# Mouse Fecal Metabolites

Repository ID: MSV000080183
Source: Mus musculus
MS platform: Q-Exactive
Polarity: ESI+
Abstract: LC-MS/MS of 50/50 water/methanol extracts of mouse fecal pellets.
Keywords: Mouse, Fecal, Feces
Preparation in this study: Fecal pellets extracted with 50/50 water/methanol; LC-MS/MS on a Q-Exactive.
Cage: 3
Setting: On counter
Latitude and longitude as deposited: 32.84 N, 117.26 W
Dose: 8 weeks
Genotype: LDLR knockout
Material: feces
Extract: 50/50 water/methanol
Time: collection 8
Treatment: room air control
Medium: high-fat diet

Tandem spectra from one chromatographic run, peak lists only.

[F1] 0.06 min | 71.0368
strong (>30%): 55.0547 71.0374
medium (5-30%): 50.7897 53.0394 55.0187 57.0581 71.0334
weak (<5%): 54.3533

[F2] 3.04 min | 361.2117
strong (>30%): 67.0546 69.0707 81.0700 86.0965 93.0708 95.0854 105.0697 107.0866 109.1025 121.1029 123.1183 126.0220 135.0820 137.0979 158.0622 166.0887 184.0786 191.1463 196.0764 218.0808 219.0804 219.1414 283.1843 290.1536 291.2005 308.1695 343.2028 361.2094

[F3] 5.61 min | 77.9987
strong (>30%): 52.0187 72.9373
medium (5-30%): 63.9980
weak (<5%): 61.0114

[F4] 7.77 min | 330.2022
strong (>30%): 124.0871 165.1136 207.1242
medium (5-30%): 83.0613 125.0711 125.0905 148.0872 166.0976 166.1174 208.1275 226.8818 230.1402 244.8931 266.8777 284.8835 308.9054 314.0843

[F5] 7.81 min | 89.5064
strong (>30%): 72.9372 87.0040 88.0041
medium (5-30%): 57.9351 77.9987
weak (<5%): 55.9348 74.9977

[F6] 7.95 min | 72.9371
strong (>30%): 55.0547 56.0499 59.5215 68.5266 71.0293 72.9373
medium (5-30%): 55.9349 57.0339 57.0578 58.9982 60.0219 60.5202 60.9580 69.0271
weak (<5%): 64.9550

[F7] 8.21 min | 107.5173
strong (>30%): 86.0064
medium (5-30%): 67.9351 85.0068 95.0116
weak (<5%): 97.0093

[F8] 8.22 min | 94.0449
strong (>30%): 71.0293 80.0345
medium (5-30%): 53.9399 56.9656 67.0551 72.0281

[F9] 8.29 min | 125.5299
strong (>30%): 84.9597 102.9702
medium (5-30%): 56.9652 67.9351 120.9809
weak (<5%): 84.0444 102.9482

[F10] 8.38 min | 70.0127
strong (>30%): 56.9652
medium (5-30%): 67.5101

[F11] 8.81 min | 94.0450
strong (>30%): 71.0294 80.0346
medium (5-30%): 56.9654 67.0551 72.0287
